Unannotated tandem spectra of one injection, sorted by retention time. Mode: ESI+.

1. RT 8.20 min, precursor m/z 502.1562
> 117.0920:54%
> 142.0633:67%
> 156.1427:51%
> 158.9580:45%
> 161.0602:42%
> 181.0908:39%
> 184.8866:43%
> 252.8792:41%
> 265.0647:68%
> 267.1672:49%
> 317.1634:40%
> 321.1314:54%
> 329.2568:46%
> 371.2380:42%
> 371.3377:41%
> 404.7649:45%
> 412.3438:45%
> 437.2820:65%
> 438.2105:42%
> 460.2967:42%
> 467.3132:51%
> 499.3622:100%

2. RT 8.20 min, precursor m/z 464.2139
> 107.0486:35%
> 107.0878:39%
> 111.0472:35%
> 121.0773:44%
> 121.1035:38%
> 122.9923:34%
> 123.1115:36%
> 125.0602:59%
> 125.9879:51%
> 131.0803:38%
> 134.0985:60%
> 135.0844:41%
> 148.1120:100%
> 149.0963:60%
> 150.0978:37%
> 168.1095:33%
> 174.9910:51%
> 176.1060:87%
> 194.1138:82%
> 204.1042:62%
> 222.1121:98%
> 461.3050:37%

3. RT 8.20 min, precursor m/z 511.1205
> 171.0042:61%
> 172.1095:52%
> 180.0978:53%
> 204.0994:53%
> 228.0776:55%
> 236.1622:100%
> 237.1533:66%
> 238.9374:56%
> 262.8000:61%
> 323.1164:58%
> 343.2669:82%
> 376.7845:71%
> 391.3598:76%
> 395.0820:55%
> 439.3612:73%
> 441.2875:71%
> 470.2521:55%
> 475.3586:56%
> 494.4883:66%
> 500.4099:76%
> 507.3345:82%
> 509.5470:55%

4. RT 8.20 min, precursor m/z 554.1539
> 111.0472:16%
> 134.0639:14%
> 141.0451:13%
> 149.0575:12%
> 151.0371:12%
> 151.1191:17%
> 179.0317:15%
> 184.8854:12%
> 191.1109:12%
> 255.1041:12%
> 340.2792:14%
> 374.2258:34%
> 392.4275:13%
> 467.3778:14%
> 486.3513:100%
> 486.4531:12%
> 487.3551:16%
> 501.4745:13%
> 511.2180:12%
> 511.2924:66%
> 512.2925:18%
> 551.6254:16%

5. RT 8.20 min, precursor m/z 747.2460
> 161.0981:27%
> 187.0695:35%
> 205.0836:52%
> 223.0934:30%
> 233.0830:28%
> 251.0933:57%
> 252.0950:27%
> 269.0998:53%
> 270.1053:27%
> 300.1638:27%
> 318.1715:31%
> 636.3729:36%
> 685.4789:43%
> 687.4801:73%
> 688.4929:31%
> 709.3702:100%
> 710.3742:50%
> 711.3832:47%
> 744.5007:36%
> 744.5389:74%
> 745.4656:36%
> 745.5270:29%

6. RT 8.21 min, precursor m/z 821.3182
> 144.0079:65%
> 146.8424:54%
> 156.0009:57%
> 166.9580:65%
> 187.0826:62%
> 200.8708:58%
> 243.9450:100%
> 265.1476:54%
> 311.9287:59%
> 318.8706:80%
> 324.0984:54%
> 325.8744:66%
> 329.2460:68%
> 454.9492:72%
> 486.3461:61%
> 487.3580:55%
> 574.3799:57%
> 580.3433:66%
> 694.5034:68%
> 696.1460:57%
> 761.5472:65%
> 799.8876:64%

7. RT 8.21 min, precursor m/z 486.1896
> 135.0776:6%
> 142.8140:5%
> 149.0576:6%
> 173.0719:7%
> 184.8931:6%
> 185.0819:6%
> 234.9275:5%
> 240.8550:5%
> 247.0941:6%
> 262.1077:23%
> 266.7903:5%
> 304.2230:5%
> 316.7279:5%
> 317.9263:7%
> 340.0851:5%
> 344.9841:5%
> 374.2287:100%
> 375.2313:32%
> 376.2288:8%
> 377.1843:7%
> 383.4005:6%
> 484.3690:9%

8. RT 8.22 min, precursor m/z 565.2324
> 158.9626:35%
> 173.0824:17%
> 197.0811:16%
> 201.0291:15%
> 209.1173:16%
> 222.0971:15%
> 238.1161:18%
> 241.2042:15%
> 259.0133:17%
> 275.0387:19%
> 281.1388:14%
> 283.2618:15%
> 284.0407:15%
> 302.0473:28%
> 324.1704:16%
> 371.1656:15%
> 414.2054:14%
> 521.2772:17%
> 532.8737:14%
> 562.3778:53%
> 562.5130:20%
> 563.3774:100%

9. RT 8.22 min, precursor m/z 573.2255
> 108.0829:35%
> 109.1012:40%
> 119.9152:32%
> 174.1261:33%
> 177.0892:45%
> 202.1242:39%
> 220.1084:39%
> 247.0284:32%
> 247.1028:79%
> 248.0882:81%
> 248.1258:57%
> 277.1287:33%
> 331.2322:46%
> 332.2367:46%
> 359.2358:35%
> 371.1563:33%
> 393.1221:35%
> 460.2706:52%
> 461.2962:100%
> 465.2447:41%
> 512.3647:46%
> 571.4161:35%

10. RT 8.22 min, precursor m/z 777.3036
> 107.9671:62%
> 145.9619:55%
> 175.9904:54%
> 206.1116:51%
> 231.1026:60%
> 249.0784:100%
> 277.1055:52%
> 363.1761:57%
> 367.7914:57%
> 371.1541:63%
> 399.1789:54%
> 402.7737:58%
> 413.2664:54%
> 425.2552:54%
> 507.1558:62%
> 560.7065:56%
> 696.4754:55%
> 696.5063:58%
> 708.4835:62%
> 710.4821:60%
> 774.5651:55%
> 775.5270:91%

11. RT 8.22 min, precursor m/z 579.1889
> 95.1063:11%
> 142.9068:11%
> 182.0484:12%
> 243.1120:11%
> 390.2585:12%
> 393.1900:10%
> 406.7980:11%
> 463.3009:16%
> 465.2440:43%
> 466.2370:15%
> 467.2705:18%
> 468.2536:15%
> 468.2995:13%
> 478.9894:11%
> 486.0060:11%
> 523.3058:17%
> 535.3341:11%
> 576.3962:17%
> 576.5146:11%
> 576.8838:30%
> 577.3082:11%
> 577.3717:100%

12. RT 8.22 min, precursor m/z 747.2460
> 117.0695:28%
> 162.0976:31%
> 187.0764:29%
> 233.0789:53%
> 251.0909:72%
> 251.1495:29%
> 269.1022:100%
> 300.1544:36%
> 460.2810:38%
> 463.2376:33%
> 515.3313:48%
> 516.3392:31%
> 677.4669:41%
> 678.4346:41%
> 679.4583:27%
> 687.4778:35%
> 688.4796:30%
> 709.3773:97%
> 710.3757:44%
> 744.5346:74%
> 745.4819:48%
> 745.5319:60%

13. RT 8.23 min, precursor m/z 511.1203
> 104.8771:74%
> 122.0957:66%
> 135.0059:77%
> 164.0266:38%
> 178.9014:40%
> 184.8925:80%
> 185.0982:63%
> 210.1201:63%
> 217.9171:43%
> 228.9413:45%
> 236.1589:100%
> 256.2342:37%
> 261.1220:63%
> 266.9854:51%
> 287.7952:52%
> 296.8224:57%
> 301.1413:49%
> 335.2466:35%
> 496.3716:40%
> 509.3275:60%
> 509.3684:52%
> 509.5700:49%

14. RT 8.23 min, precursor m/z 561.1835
> 149.0917:28%
> 153.0939:41%
> 175.1071:27%
> 200.8485:26%
> 209.1120:47%
> 237.1075:100%
> 238.1261:29%
> 245.1270:31%
> 270.8660:29%
> 277.0889:25%
> 281.2957:27%
> 282.2989:35%
> 346.7904:27%
> 350.2011:26%
> 449.2481:35%
> 449.2913:26%
> 467.4084:26%
> 491.3380:28%
> 492.3359:33%
> 558.4241:27%
> 559.4059:59%
> 559.5171:57%

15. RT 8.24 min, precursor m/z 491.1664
> 101.0624:36%
> 147.1154:36%
> 151.0350:31%
> 157.0820:34%
> 158.0388:36%
> 184.9847:39%
> 193.0757:42%
> 194.1225:36%
> 204.0970:45%
> 267.0811:32%
> 267.7440:37%
> 269.1951:35%
> 288.8026:33%
> 351.2154:40%
> 377.1872:33%
> 379.2065:100%
> 380.2110:33%
> 436.3470:31%
> 446.1465:48%
> 489.3235:41%
> 489.3580:41%
> 489.4130:60%

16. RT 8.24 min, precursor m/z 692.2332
> 168.0608:13%
> 193.0468:17%
> 200.0910:14%
> 211.0599:16%
> 228.0881:18%
> 238.1451:15%
> 250.1447:17%
> 256.1567:18%
> 284.1519:26%
> 340.2137:15%
> 366.1623:15%
> 368.2789:18%
> 450.2986:13%
> 469.2179:13%
> 498.3474:15%
> 520.3275:34%
> 610.4647:12%
> 632.4513:100%
> 633.4570:46%
> 653.3179:22%
> 689.5158:41%
> 690.5128:15%

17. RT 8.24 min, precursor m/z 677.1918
> 145.0652:31%
> 187.0756:36%
> 189.0925:44%
> 191.0724:36%
> 195.0994:35%
> 205.0869:37%
> 207.1027:31%
> 215.0713:52%
> 217.0845:49%
> 233.0798:32%
> 235.0948:87%
> 237.0795:31%
> 279.0825:88%
> 297.0943:41%
> 321.3094:42%
> 338.3442:41%
> 505.2770:43%
> 561.3358:40%
> 565.2985:38%
> 617.4055:100%
> 618.3904:49%
> 675.4606:64%

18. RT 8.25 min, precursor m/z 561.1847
> 133.0774:37%
> 190.0840:33%
> 227.1413:42%
> 237.1166:100%
> 247.0787:33%
> 248.0777:41%
> 282.2766:40%
> 303.1620:34%
> 323.7696:34%
> 337.1810:37%
> 412.1751:37%
> 446.2915:34%
> 449.2613:34%
> 450.2504:34%
> 477.9674:38%
> 491.3271:57%
> 492.3277:39%
> 508.8206:48%
> 515.4370:36%
> 529.3152:50%
> 531.5887:39%
> 559.3936:90%

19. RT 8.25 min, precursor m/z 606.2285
> 149.0962:26%
> 189.1292:36%
> 190.1208:45%
> 199.1141:26%
> 217.1230:55%
> 218.1277:26%
> 220.0910:21%
> 235.1324:34%
> 258.1486:74%
> 259.1588:34%
> 276.1590:100%
> 277.1620:25%
> 294.1656:24%
> 304.1530:24%
> 322.1672:44%
> 336.1845:57%
> 337.1800:26%
> 364.1744:18%
> 382.1855:21%
> 434.2881:55%
> 435.2782:27%
> 603.3669:25%

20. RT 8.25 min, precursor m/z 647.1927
> 106.9480:50%
> 120.9090:48%
> 122.0130:47%
> 125.1385:50%
> 150.0801:54%
> 194.1141:45%
> 207.1421:80%
> 235.1330:100%
> 239.9697:44%
> 263.1273:49%
> 264.1331:44%
> 281.1413:83%
> 310.8337:47%
> 324.1509:47%
> 380.2160:59%
> 426.2208:51%
> 474.3059:48%
> 475.2809:93%
> 535.2728:59%
> 587.4005:93%
> 645.4939:78%
> 645.5876:46%

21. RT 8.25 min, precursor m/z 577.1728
> 135.0847:52%
> 146.9658:47%
> 184.8930:44%
> 185.8954:59%
> 186.8817:43%
> 216.1040:44%
> 266.9077:57%
> 329.2467:52%
> 354.1270:47%
> 409.1663:46%
> 462.3026:89%
> 464.2474:49%
> 465.2481:100%
> 467.2557:81%
> 468.2872:44%
> 469.6923:46%
> 483.4258:44%
> 502.3764:57%
> 539.7835:52%
> 544.7983:60%
> 574.4159:67%
> 575.3863:88%

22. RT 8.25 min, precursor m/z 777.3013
> 122.0959:39%
> 129.9823:32%
> 158.9584:33%
> 173.0800:31%
> 208.0907:31%
> 231.1017:31%
> 238.0927:31%
> 251.1120:31%
> 296.1340:32%
> 338.1759:35%
> 371.2542:32%
> 402.3006:31%
> 409.7744:42%
> 412.2155:46%
> 440.3557:33%
> 462.2213:44%
> 462.2598:36%
> 534.2996:34%
> 694.0015:34%
> 717.4711:34%
> 718.4772:48%
> 775.5380:100%

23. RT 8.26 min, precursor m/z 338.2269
> 95.0868:59%
> 97.0664:29%
> 97.1026:30%
> 100.0765:38%
> 100.1122:28%
> 105.0676:27%
> 107.0862:100%
> 109.0998:31%
> 111.0818:28%
> 111.1177:25%
> 114.0926:70%
> 114.1269:29%
> 121.1031:76%
> 123.1173:34%
> 125.0959:53%
> 135.1159:72%
> 149.1369:43%
> 170.1504:29%
> 191.1787:29%
> 224.1191:30%
> 251.2439:26%
> 296.3328:41%

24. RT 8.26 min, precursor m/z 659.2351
> 139.1226:34%
> 223.1429:74%
> 251.1372:21%
> 269.1499:77%
> 278.1281:22%
> 305.1477:23%
> 333.1405:52%
> 334.1264:55%
> 353.2043:35%
> 357.2545:22%
> 375.1848:19%
> 381.2731:35%
> 417.2711:26%
> 437.2167:21%
> 465.3269:41%
> 466.3384:20%
> 547.3310:63%
> 549.3367:23%
> 577.4573:63%
> 599.4374:100%
> 600.4419:44%
> 601.4465:19%

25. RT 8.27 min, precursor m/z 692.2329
> 172.1252:11%
> 182.0761:10%
> 193.0506:11%
> 211.0618:23%
> 223.1006:11%
> 284.1448:12%
> 302.1745:9%
> 353.2588:8%
> 360.3160:16%
> 468.2172:10%
> 520.3226:7%
> 580.3406:13%
> 582.3444:8%
> 610.4691:21%
> 611.4616:11%
> 632.4455:42%
> 633.4452:15%
> 634.4555:9%
> 653.3130:10%
> 667.1476:7%
> 689.5172:100%
> 690.5175:54%

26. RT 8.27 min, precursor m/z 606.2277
> 114.8480:20%
> 129.0624:22%
> 189.1264:40%
> 190.1248:30%
> 217.1195:47%
> 234.1528:44%
> 235.1348:23%
> 236.1410:24%
> 258.1467:53%
> 276.1574:100%
> 277.1582:23%
> 281.0983:24%
> 322.1659:53%
> 323.1701:32%
> 336.1814:56%
> 364.2486:70%
> 365.2686:36%
> 392.2383:24%
> 434.2888:32%
> 494.3083:87%
> 495.3175:32%
> 603.4200:24%

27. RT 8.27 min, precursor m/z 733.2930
> 158.9615:100%
> 233.2950:37%
> 240.2220:34%
> 262.0907:51%
> 283.8413:41%
> 288.1326:47%
> 295.1751:36%
> 338.3472:53%
> 365.1887:44%
> 384.2736:34%
> 393.3269:46%
> 399.3257:52%
> 400.2210:35%
> 417.2892:41%
> 472.9145:41%
> 557.3602:34%
> 558.3003:40%
> 582.3012:41%
> 685.2560:41%
> 711.9462:38%
> 729.4066:35%
> 729.4550:35%

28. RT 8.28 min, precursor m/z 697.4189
> 121.0642:7%
> 158.9580:6%
> 231.2264:6%
> 271.0656:5%
> 293.1713:5%
> 309.9038:5%
> 310.1141:5%
> 311.2979:9%
> 360.3206:100%
> 361.3246:41%
> 362.3242:10%
> 372.1705:5%
> 407.1187:6%
> 446.1412:5%
> 529.3140:6%
> 541.3139:5%
> 591.8251:5%
> 653.3239:7%
> 654.3177:8%
> 655.3014:8%
> 693.4500:6%
> 694.4662:11%

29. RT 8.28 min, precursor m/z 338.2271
> 95.0854:62%
> 97.0648:56%
> 97.0995:43%
> 100.0766:57%
> 107.0846:86%
> 109.1012:100%
> 111.0796:51%
> 111.1158:61%
> 114.0918:81%
> 121.1020:89%
> 125.0961:53%
> 125.1276:35%
> 135.1188:94%
> 139.1134:31%
> 149.1328:74%
> 150.1318:36%
> 153.1277:35%
> 156.1380:32%
> 163.1473:35%
> 170.1571:46%
> 177.1596:49%
> 296.3281:36%

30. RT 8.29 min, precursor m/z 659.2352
> 223.1435:100%
> 251.1365:47%
> 269.1458:54%
> 306.1298:26%
> 333.1416:32%
> 334.1302:36%
> 353.2077:57%
> 381.2709:43%
> 417.2678:44%
> 443.3269:25%
> 465.3377:45%
> 466.3351:25%
> 487.3111:37%
> 489.3144:23%
> 547.3339:45%
> 548.3354:30%
> 549.3409:58%
> 577.4546:56%
> 578.4559:29%
> 599.4326:94%
> 600.4371:39%
> 601.4399:25%

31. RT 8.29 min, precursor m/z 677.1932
> 149.1342:28%
> 165.0878:29%
> 187.0746:30%
> 189.0888:23%
> 193.0851:27%
> 205.0838:22%
> 207.0969:22%
> 221.0796:26%
> 233.0780:51%
> 237.0717:37%
> 251.0933:37%
> 261.0750:25%
> 279.0867:45%
> 297.0970:40%
> 303.3020:28%
> 321.3170:26%
> 338.3415:100%
> 339.3450:30%
> 617.4015:32%
> 619.4158:26%
> 674.4520:30%
> 675.4716:41%

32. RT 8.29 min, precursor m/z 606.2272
> 189.1257:52%
> 190.1229:29%
> 217.1184:24%
> 235.1374:25%
> 252.1198:48%
> 258.1478:100%
> 265.9665:25%
> 276.1584:95%
> 277.1542:26%
> 322.1624:36%
> 323.1673:25%
> 336.1810:71%
> 364.2458:35%
> 365.2433:36%
> 382.1967:42%
> 393.2457:24%
> 434.2861:40%
> 435.2900:24%
> 494.3065:91%
> 495.3163:24%
> 603.3779:24%
> 603.4584:25%

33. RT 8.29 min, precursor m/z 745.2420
> 226.9545:24%
> 231.1496:43%
> 234.1504:19%
> 249.1580:26%
> 251.0912:84%
> 251.1660:20%
> 269.0948:23%
> 279.1450:19%
> 295.1698:20%
> 333.2060:19%
> 379.2206:70%
> 469.3352:20%
> 491.3456:45%
> 529.3629:30%
> 551.3594:32%
> 626.4580:33%
> 663.4911:23%
> 664.4958:31%
> 685.4734:100%
> 686.4733:60%
> 687.4869:32%
> 743.5349:18%

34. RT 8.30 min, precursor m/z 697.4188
> 117.0036:9%
> 129.9909:8%
> 135.0032:8%
> 158.9603:8%
> 163.0742:8%
> 204.0877:7%
> 229.0853:8%
> 235.0947:7%
> 249.0652:8%
> 297.8683:8%
> 311.2907:13%
> 335.1254:7%
> 360.3226:100%
> 361.3269:35%
> 362.3351:8%
> 463.3327:8%
> 495.0099:8%
> 637.2609:8%
> 653.3021:7%
> 667.7944:8%
> 675.9297:7%
> 695.4684:10%

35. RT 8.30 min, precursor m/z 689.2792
> 161.0574:27%
> 179.0740:28%
> 196.0927:30%
> 226.9605:40%
> 228.1705:30%
> 233.1472:31%
> 280.8578:31%
> 297.0960:26%
> 301.0680:26%
> 301.1440:28%
> 310.0821:37%
> 352.1396:28%
> 525.3004:37%
> 610.4733:34%
> 632.4487:31%
> 660.5622:28%
> 661.4808:38%
> 685.4243:37%
> 686.4302:100%
> 686.9805:48%
> 687.4224:28%
> 687.4575:64%

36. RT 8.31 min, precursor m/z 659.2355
> 151.0745:15%
> 207.0682:14%
> 223.1427:100%
> 269.1469:45%
> 270.1544:14%
> 274.1027:16%
> 306.2034:15%
> 334.1239:15%
> 335.2678:21%
> 353.2036:29%
> 381.2715:29%
> 386.2245:15%
> 437.2016:16%
> 465.3372:35%
> 487.3115:28%
> 489.3213:16%
> 547.3439:19%
> 549.3344:26%
> 577.4548:35%
> 578.4591:22%
> 599.4345:70%
> 600.4427:30%

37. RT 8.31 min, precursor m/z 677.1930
> 165.0912:22%
> 173.0610:38%
> 175.0767:27%
> 187.0742:36%
> 191.0749:30%
> 193.0863:41%
> 206.0910:30%
> 215.0697:28%
> 221.0769:24%
> 233.0806:90%
> 237.0737:43%
> 237.1103:24%
> 239.0903:100%
> 261.0748:38%
> 279.0830:93%
> 297.0923:31%
> 338.3412:47%
> 505.2740:33%
> 617.4047:59%
> 618.3959:27%
> 674.4504:60%
> 675.4625:53%

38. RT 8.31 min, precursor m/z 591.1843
> 137.0566:25%
> 137.0879:18%
> 149.0614:32%
> 158.9755:18%
> 165.0543:27%
> 175.0373:24%
> 193.0484:71%
> 194.0495:19%
> 211.0599:41%
> 229.0709:23%
> 262.1210:19%
> 267.1159:27%
> 285.1311:26%
> 320.8529:20%
> 397.2480:35%
> 419.2296:20%
> 479.2575:100%
> 480.2618:40%
> 481.2541:22%
> 531.3694:53%
> 588.4061:21%
> 589.4013:31%

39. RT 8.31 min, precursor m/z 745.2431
> 205.0912:38%
> 206.0830:29%
> 249.1565:54%
> 251.0913:88%
> 252.0945:35%
> 269.1015:32%
> 278.1340:36%
> 295.1622:29%
> 308.1593:27%
> 333.2132:39%
> 361.2792:36%
> 379.2211:58%
> 380.2289:25%
> 491.3407:52%
> 572.3894:29%
> 663.4893:42%
> 664.4929:33%
> 678.4218:46%
> 679.4079:28%
> 685.4727:100%
> 686.4780:42%
> 687.4777:30%

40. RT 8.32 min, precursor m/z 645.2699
> 121.0079:52%
> 137.0076:38%
> 147.0691:49%
> 172.1120:43%
> 224.9712:38%
> 226.2237:40%
> 227.9512:46%
> 243.9564:38%
> 293.2017:46%
> 364.1964:37%
> 369.2578:45%
> 372.2086:40%
> 373.1691:47%
> 391.2993:50%
> 507.3924:40%
> 532.4088:42%
> 552.0956:44%
> 587.4374:38%
> 605.3580:40%
> 642.9307:100%
> 643.4492:37%
> 643.5055:42%

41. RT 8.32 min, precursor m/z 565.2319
> 147.0428:15%
> 158.9640:31%
> 173.0821:14%
> 181.0623:17%
> 184.9814:20%
> 226.9471:29%
> 242.1133:18%
> 253.8720:15%
> 283.2747:15%
> 317.1773:14%
> 379.8927:15%
> 397.2718:15%
> 399.2458:14%
> 412.2708:17%
> 452.3292:15%
> 453.8288:15%
> 533.3414:16%
> 545.3681:15%
> 555.0316:15%
> 561.3987:14%
> 562.3876:26%
> 563.3790:100%

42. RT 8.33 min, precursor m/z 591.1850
> 147.0443:19%
> 149.0578:24%
> 165.0567:24%
> 167.0698:23%
> 175.0406:20%
> 193.0497:58%
> 195.0626:27%
> 211.0568:21%
> 213.0755:22%
> 229.0725:14%
> 267.1205:16%
> 285.1304:15%
> 309.1317:15%
> 405.1851:17%
> 419.2408:14%
> 479.2608:100%
> 480.2599:28%
> 481.2750:26%
> 531.3638:18%
> 533.3820:12%
> 535.3180:22%
> 589.4107:14%

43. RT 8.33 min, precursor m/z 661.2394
> 179.0691:43%
> 197.0867:43%
> 211.0528:32%
> 223.1435:93%
> 225.0759:95%
> 226.0791:28%
> 306.1977:28%
> 353.2060:52%
> 377.1913:33%
> 437.2188:43%
> 443.3284:37%
> 460.2962:29%
> 487.3089:60%
> 489.3217:44%
> 549.3354:48%
> 550.3346:52%
> 577.4628:35%
> 591.3838:35%
> 599.4353:79%
> 600.4346:30%
> 601.4438:59%
> 659.4610:100%

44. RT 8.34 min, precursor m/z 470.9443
> 108.9162:13%
> 116.0554:37%
> 117.0533:9%
> 128.1461:10%
> 147.8330:9%
> 172.1165:100%
> 173.1189:27%
> 174.1154:13%
> 204.0909:14%
> 204.8422:14%
> 240.9444:11%
> 246.8624:9%
> 268.0269:10%
> 283.1812:12%
> 286.0335:29%
> 299.0084:12%
> 357.3094:12%
> 369.3539:9%
> 407.2715:9%
> 468.7601:11%
> 469.2299:10%
> 469.3868:58%

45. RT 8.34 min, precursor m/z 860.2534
> 107.0478:18%
> 149.0586:24%
> 163.1115:71%
> 219.1763:29%
> 286.1808:24%
> 298.1753:18%
> 314.1749:27%
> 332.1813:26%
> 378.1897:21%
> 415.1698:81%
> 416.1771:25%
> 471.2362:98%
> 472.2426:26%
> 527.2979:100%
> 528.3026:37%
> 563.2298:23%
> 581.2477:20%
> 619.2919:20%
> 740.5130:25%
> 798.5126:18%
> 800.5293:27%
> 858.5341:62%

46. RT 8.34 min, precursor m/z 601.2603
> 111.8772:53%
> 161.0880:55%
> 190.1193:46%
> 256.0842:51%
> 270.0868:52%
> 276.1552:61%
> 288.2442:54%
> 328.1672:61%
> 334.2449:56%
> 365.2286:49%
> 374.3046:45%
> 421.2551:99%
> 457.7044:49%
> 475.9405:45%
> 488.2987:45%
> 519.3655:55%
> 557.4825:57%
> 559.6039:48%
> 572.6785:46%
> 598.3909:56%
> 599.3989:100%
> 599.4709:53%

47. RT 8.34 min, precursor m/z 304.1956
> 145.0656:33%
> 155.0875:9%
> 212.2383:100%
> 213.2269:30%
> 285.1372:22%
> 288.1597:21%
> 290.1870:26%

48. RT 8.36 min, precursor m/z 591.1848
> 121.0627:14%
> 139.0746:16%
> 147.0425:18%
> 149.0602:20%
> 165.0543:18%
> 167.0678:43%
> 185.0809:19%
> 193.0479:25%
> 195.0654:25%
> 211.0614:43%
> 213.0751:49%
> 229.0722:14%
> 405.2216:15%
> 419.2356:14%
> 479.2626:100%
> 480.2690:23%
> 481.2775:83%
> 531.3635:14%
> 532.3600:17%
> 533.3879:20%
> 535.3190:19%
> 589.4247:22%

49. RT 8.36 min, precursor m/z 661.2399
> 151.0732:21%
> 161.0567:34%
> 179.0711:19%
> 197.0824:15%
> 207.0657:37%
> 219.1397:13%
> 223.1494:16%
> 225.0756:76%
> 226.0848:17%
> 265.0648:16%
> 270.1621:13%
> 377.1996:26%
> 549.3384:100%
> 550.3375:34%
> 592.3888:14%
> 593.4019:16%
> 599.4361:20%
> 600.4554:17%
> 601.4471:45%
> 658.3403:13%
> 658.5009:15%
> 659.4630:23%

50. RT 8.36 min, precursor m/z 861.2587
> 149.0605:34%
> 163.1113:57%
> 219.1741:43%
> 314.1680:29%
> 332.1830:28%
> 360.1823:32%
> 378.1988:26%
> 415.1753:100%
> 416.1803:39%
> 471.2339:75%
> 472.2296:34%
> 473.2380:22%
> 527.3008:85%
> 528.3006:37%
> 563.2273:34%
> 564.2313:25%
> 581.2374:21%
> 731.4124:25%
> 798.5176:26%
> 800.5337:30%
> 858.5305:57%
> 859.5435:50%

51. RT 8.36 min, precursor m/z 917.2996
> 107.0500:8%
> 149.0582:9%
> 163.1111:27%
> 219.1723:20%
> 267.1235:8%
> 309.1295:9%
> 415.1741:100%
> 416.1815:21%
> 471.2382:77%
> 472.2409:27%
> 527.2973:56%
> 528.3028:19%
> 563.2233:9%
> 564.2265:11%
> 581.2402:9%
> 582.2435:11%
> 583.3602:11%
> 619.2894:20%
> 620.2831:14%
> 637.3059:8%
> 675.3501:12%
> 731.4078:9%

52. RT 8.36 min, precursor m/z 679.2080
> 177.0931:18%
> 187.0760:19%
> 193.0849:44%
> 211.0966:26%
> 215.0659:20%
> 219.0618:20%
> 221.0810:38%
> 235.0969:21%
> 237.0708:45%
> 239.0907:100%
> 279.0860:31%
> 294.1345:16%
> 307.1458:17%
> 313.1692:17%
> 336.1580:16%
> 422.2654:19%
> 461.2812:17%
> 505.2783:19%
> 617.3936:26%
> 619.4203:20%
> 675.4646:22%
> 677.4247:48%

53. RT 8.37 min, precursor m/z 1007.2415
> 167.0738:4%
> 207.0673:4%
> 219.1750:7%
> 305.1782:5%
> 308.1197:5%
> 323.1612:5%
> 369.8820:4%
> 379.0945:4%
> 430.9294:5%
> 457.2362:4%
> 518.3409:5%
> 662.4204:4%
> 701.3878:4%
> 740.9063:4%
> 786.9269:4%
> 937.5730:5%
> 939.5935:100%
> 940.5954:86%
> 941.6016:34%
> 942.5886:7%
> 942.6104:7%
> 944.3207:4%

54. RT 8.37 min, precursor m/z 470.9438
> 100.0225:5%
> 116.0542:16%
> 128.1416:7%
> 129.8982:4%
> 137.0206:6%
> 147.8330:5%
> 172.1156:53%
> 173.1185:4%
> 185.8353:5%
> 255.9951:4%
> 261.8492:5%
> 266.1988:5%
> 268.0301:6%
> 293.2191:6%
> 383.1392:6%
> 386.8961:4%
> 397.1493:6%
> 419.4424:5%
> 467.3823:4%
> 468.9153:5%
> 469.2688:7%
> 469.3849:100%

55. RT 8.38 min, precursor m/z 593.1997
> 121.0663:14%
> 139.0740:29%
> 149.0607:19%
> 153.0527:15%
> 167.0708:50%
> 168.0754:15%
> 177.0550:23%
> 185.0791:11%
> 193.0486:16%
> 195.0647:39%
> 213.0760:86%
> 214.0823:12%
> 305.1685:8%
> 421.2561:21%
> 479.2613:19%
> 480.2641:11%
> 481.2755:39%
> 482.2782:13%
> 531.3637:9%
> 533.3785:41%
> 534.3801:19%
> 591.3846:100%

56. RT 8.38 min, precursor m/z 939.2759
> 195.1243:14%
> 205.1328:18%
> 219.1742:100%
> 220.1742:26%
> 243.9422:16%
> 415.1737:22%
> 421.2556:16%
> 579.4376:14%
> 583.3592:24%
> 593.3240:19%
> 631.3818:28%
> 631.4181:22%
> 639.4230:21%
> 640.4012:19%
> 660.3076:16%
> 661.4094:64%
> 662.3925:18%
> 663.4071:33%
> 724.5930:14%
> 935.4973:16%
> 937.5720:16%
> 937.6358:15%

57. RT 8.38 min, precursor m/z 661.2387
> 151.0740:17%
> 161.0590:33%
> 179.0726:28%
> 189.0544:14%
> 190.0612:19%
> 207.0665:30%
> 225.0753:100%
> 226.0792:38%
> 325.0909:21%
> 377.1895:22%
> 437.2155:20%
> 489.3202:51%
> 490.3221:20%
> 549.3356:47%
> 550.3381:16%
> 551.3447:14%
> 591.4052:15%
> 593.4028:26%
> 601.4423:69%
> 602.4447:35%
> 658.4979:25%
> 659.4708:23%

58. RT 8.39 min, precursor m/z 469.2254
> 116.0527:37%
> 146.0957:9%
> 164.0137:10%
> 169.0734:9%
> 172.1154:100%
> 173.1136:10%
> 174.1207:10%
> 176.8997:13%
> 219.8160:12%
> 229.7609:11%
> 237.0123:9%
> 242.2839:9%
> 307.0654:9%
> 390.0105:11%
> 395.9760:9%
> 396.3959:13%
> 432.3310:12%
> 461.0016:12%
> 462.3486:10%
> 462.7767:9%
> 464.0234:11%
> 467.1971:11%

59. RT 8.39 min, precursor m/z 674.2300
> 153.0570:28%
> 215.0734:16%
> 219.0670:22%
> 230.1080:24%
> 248.1273:39%
> 276.1188:18%
> 280.1049:16%
> 294.1320:100%
> 305.1675:21%
> 335.2188:82%
> 336.2222:17%
> 361.2355:40%
> 391.2786:81%
> 392.2878:21%
> 421.2532:54%
> 422.2552:20%
> 477.3149:40%
> 533.3837:19%
> 565.3082:20%
> 614.4496:20%
> 671.4496:23%
> 672.4445:23%

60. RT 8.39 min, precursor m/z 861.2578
> 163.1101:54%
> 269.1698:62%
> 286.1777:58%
> 287.1786:51%
> 303.1247:60%
> 305.1672:45%
> 311.2121:48%
> 314.1764:82%
> 322.1377:57%
> 332.1848:75%
> 415.1777:56%
> 563.2207:42%
> 568.3429:49%
> 740.4903:52%
> 741.4974:45%
> 748.4118:47%
> 800.5303:79%
> 801.5309:80%
> 804.4869:43%
> 858.5383:100%
> 859.5131:41%
> 859.5579:69%

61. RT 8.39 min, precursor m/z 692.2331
> 161.0967:16%
> 177.0905:28%
> 187.0775:13%
> 205.0860:72%
> 206.0937:18%
> 207.1388:15%
> 223.0957:14%
> 233.0808:34%
> 251.0903:100%
> 252.0950:21%
> 284.1472:14%
> 307.1544:13%
> 325.1597:26%
> 519.2889:17%
> 579.3041:21%
> 610.4637:14%
> 631.4100:27%
> 632.4454:28%
> 688.4702:18%
> 689.4930:30%
> 689.5013:24%
> 690.5077:16%

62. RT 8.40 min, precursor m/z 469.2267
> 116.0528:56%
> 117.0582:11%
> 148.0291:10%
> 165.8974:12%
> 172.1141:100%
> 177.0981:10%
> 199.9493:11%
> 215.1257:10%
> 249.0245:10%
> 256.0011:14%
> 285.7757:10%
> 318.9911:13%
> 323.2602:11%
> 330.7243:10%
> 335.2935:14%
> 363.2436:10%
> 385.1749:12%
> 387.7141:14%
> 407.7169:11%
> 422.0468:10%
> 434.0205:12%
> 449.5102:11%

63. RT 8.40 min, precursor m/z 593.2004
> 121.0655:24%
> 139.0757:11%
> 149.0586:27%
> 167.0700:17%
> 177.0523:17%
> 193.0499:12%
> 195.0645:33%
> 196.0675:12%
> 211.0619:10%
> 213.0753:100%
> 214.0776:13%
> 249.1098:10%
> 421.2557:27%
> 479.2631:37%
> 480.2544:10%
> 481.2741:26%
> 482.2851:12%
> 531.3628:9%
> 532.3621:15%
> 533.3778:48%
> 534.3817:14%
> 591.3829:86%

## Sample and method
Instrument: maXis
Preparation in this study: Compounds diluted from 10 mM DMSO stock into methanol to 10 µM; Kinetex C18 column, 7 min water-acetonitrile gradient with 0.1% formic acid, Bruker maXis qTOF, positive ESI, data-dependent MS/MS.
Study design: A library of natural product phytochemical standards was analysed by LC-MS/MS to build spectral library entries. Each well holds a pooled mixture of compounds from one library plate row, with no biological comparison.
Sample: method: Bruker maXis qTOF, C18, positive ESI, data-dependent MS/MS; extract: methanol; run type: standard; material: 2-(2-Methoxy-phenyl)-5-oxo-tetrahydro-furan-3-carboyl-lupinine
Data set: Pretwick Phytochemical Library (NIH)
